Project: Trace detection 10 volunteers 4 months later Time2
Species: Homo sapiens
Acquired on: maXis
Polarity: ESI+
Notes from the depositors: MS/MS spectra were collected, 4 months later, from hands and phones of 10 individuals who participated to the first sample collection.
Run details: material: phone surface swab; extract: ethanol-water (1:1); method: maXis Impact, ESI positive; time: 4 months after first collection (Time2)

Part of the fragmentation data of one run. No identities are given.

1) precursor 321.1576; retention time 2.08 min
MZ <- c(197.049, 197.189, 206.110, 226.120, 232.102, 233.104, 275.078, 303.141, 304.142, 321.154)
h <- c(12, 11, 12, 10, 12, 20, 10, 61, 11, 100)

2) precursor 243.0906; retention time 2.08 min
MZ <- c(117.070, 160.004, 169.092, 181.051, 193.050, 219.124, 221.810, 225.150, 234.059, 243.090)
h <- c(56, 50, 50, 68, 52, 52, 54, 75, 55, 100)

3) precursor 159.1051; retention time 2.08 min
MZ <- c(81.066, 97.972, 99.080, 100.081, 102.017, 106.010, 114.058, 119.062, 120.020, 141.093)
h <- c(33, 27, 36, 28, 32, 34, 30, 33, 27, 100)

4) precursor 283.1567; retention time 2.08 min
MZ <- c(118.076, 139.082, 183.029, 194.060, 194.091, 196.106, 209.119, 218.088, 232.749, 241.077)
h <- c(84, 86, 96, 92, 86, 85, 100, 85, 93, 85)

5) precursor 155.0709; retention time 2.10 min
MZ <- c(97.068, 110.976, 127.053, 129.030, 136.048, 137.060, 139.005, 141.053, 143.045, 155.068)
h <- c(14, 13, 13, 14, 13, 13, 15, 16, 22, 100)

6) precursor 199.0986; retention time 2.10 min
MZ <- c(120.025, 129.039, 138.044, 152.067, 164.014, 165.097, 167.046, 175.067, 181.084, 199.095)
h <- c(24, 22, 23, 24, 26, 24, 24, 23, 40, 100)

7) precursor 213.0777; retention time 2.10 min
MZ <- c(125.985, 147.017, 155.056, 162.014, 168.069, 193.041, 193.063, 194.082, 195.067, 213.075)
h <- c(100, 38, 38, 38, 37, 41, 37, 48, 51, 74)

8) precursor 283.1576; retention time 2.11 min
MZ <- c(144.110, 147.097, 170.056, 181.088, 192.100, 192.141, 223.094, 236.134, 244.106, 283.154)
h <- c(9, 10, 9, 14, 11, 9, 19, 9, 9, 100)

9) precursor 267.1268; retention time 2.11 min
MZ <- c(85.069, 109.066, 138.041, 141.091, 185.071, 190.050, 193.083, 196.087, 239.085, 249.090)
h <- c(78, 80, 96, 100, 81, 89, 91, 93, 80, 81)

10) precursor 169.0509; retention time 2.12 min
MZ <- c(86.953, 97.030, 99.042, 109.004, 111.026, 125.060, 128.019, 147.049, 148.040, 169.048)
h <- c(16, 20, 18, 19, 21, 18, 17, 21, 17, 100)

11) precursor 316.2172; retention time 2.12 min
MZ <- c(123.128, 149.057, 159.066, 176.091, 178.003, 216.124, 217.131, 260.151, 270.017, 316.213)
h <- c(6, 9, 22, 22, 6, 67, 13, 7, 6, 100)

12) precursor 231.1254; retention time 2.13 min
MZ <- c(125.095, 141.046, 143.107, 155.076, 177.090, 199.085, 209.055, 213.055, 213.113, 221.103)
h <- c(100, 61, 59, 98, 62, 60, 66, 62, 59, 60)

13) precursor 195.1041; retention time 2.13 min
MZ <- c(93.072, 135.042, 135.079, 135.964, 149.100, 152.952, 163.042, 181.997, 189.012, 195.100)
h <- c(29, 31, 38, 30, 34, 27, 39, 29, 28, 100)

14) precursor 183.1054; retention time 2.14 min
MZ <- c(93.069, 99.045, 119.089, 123.083, 125.061, 127.076, 137.096, 155.108, 165.092, 183.104)
h <- c(7, 8, 12, 11, 24, 7, 13, 7, 37, 100)

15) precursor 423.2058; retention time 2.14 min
MZ <- c(83.087, 191.071, 209.055, 222.083, 223.097, 224.100, 225.108, 236.143, 241.105, 253.127)
h <- c(3, 3, 3, 4, 100, 12, 30, 3, 3, 3)

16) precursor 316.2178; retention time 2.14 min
MZ <- c(149.063, 155.083, 159.064, 176.091, 177.028, 181.085, 216.125, 217.124, 253.026, 314.126)
h <- c(19, 23, 47, 32, 23, 19, 100, 18, 21, 19)

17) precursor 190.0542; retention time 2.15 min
MZ <- c(107.030, 117.981, 144.045, 144.062, 145.050, 162.056, 171.051, 172.040, 177.022, 190.052)
h <- c(18, 18, 27, 19, 29, 44, 20, 22, 19, 100)

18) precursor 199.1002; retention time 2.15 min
MZ <- c(121.064, 123.052, 149.056, 165.090, 166.065, 181.088, 183.102, 188.088, 189.061, 191.083)
h <- c(12, 11, 16, 12, 15, 100, 28, 12, 11, 12)

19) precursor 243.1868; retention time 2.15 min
MZ <- c(86.097, 102.092, 113.068, 124.125, 184.171, 197.049, 209.111, 210.075, 222.077, 243.184)
h <- c(21, 53, 18, 20, 20, 22, 20, 22, 28, 100)

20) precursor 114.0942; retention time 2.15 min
MZ <- c(86.061, 90.003, 96.080, 97.066, 111.014, 114.092)
h <- c(14, 12, 16, 9, 7, 100)

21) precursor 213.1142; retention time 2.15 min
MZ <- c(99.042, 125.062, 125.986, 131.084, 153.050, 159.067, 191.089, 199.074, 205.126, 213.113)
h <- c(14, 13, 19, 12, 14, 13, 15, 13, 12, 100)

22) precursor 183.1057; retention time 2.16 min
MZ <- c(95.086, 97.065, 109.102, 119.087, 123.079, 125.061, 137.097, 138.099, 165.093, 183.103)
h <- c(7, 6, 7, 8, 11, 20, 11, 6, 35, 100)

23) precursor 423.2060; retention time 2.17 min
MZ <- c(217.096, 223.096, 224.100, 225.110)
h <- c(2, 100, 14, 11)

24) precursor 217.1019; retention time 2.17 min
MZ <- c(137.100, 144.081, 145.087, 171.094, 175.044, 179.082, 183.103, 199.134, 201.117, 217.099)
h <- c(5, 100, 17, 7, 6, 5, 38, 14, 11, 80)

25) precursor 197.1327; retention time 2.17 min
MZ <- c(93.068, 105.004, 153.060, 161.089, 166.093, 167.048, 169.133, 175.052, 181.088, 197.129)
h <- c(9, 8, 10, 8, 9, 8, 27, 9, 8, 100)

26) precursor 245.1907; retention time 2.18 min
MZ <- c(85.029, 86.095, 111.041, 132.030, 144.095, 149.097, 151.087, 174.055, 187.097, 220.068)
h <- c(100, 90, 38, 42, 38, 43, 38, 37, 80, 40)

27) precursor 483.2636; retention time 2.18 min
MZ <- c(195.071, 223.095, 224.103, 281.140, 283.121, 283.153, 284.156, 285.089, 285.169, 296.169)
h <- c(14, 44, 18, 49, 32, 100, 45, 17, 34, 21)

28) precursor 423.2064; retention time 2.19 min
MZ <- c(123.044, 139.040, 147.046, 165.056, 207.065, 223.096, 225.108, 291.088, 292.090, 293.090)
h <- c(33, 38, 7, 14, 9, 47, 8, 100, 22, 6)

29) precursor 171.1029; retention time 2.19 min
MZ <- c(101.023, 111.026, 115.036, 134.033, 138.042, 144.105, 147.034, 153.092, 160.082, 171.100)
h <- c(9, 9, 10, 11, 10, 10, 11, 9, 12, 100)

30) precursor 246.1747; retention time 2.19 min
MZ <- c(94.878, 95.084, 127.075, 130.043, 132.027, 136.048, 178.045, 187.097, 209.164, 226.093)
h <- c(65, 58, 55, 63, 90, 62, 58, 82, 100, 58)
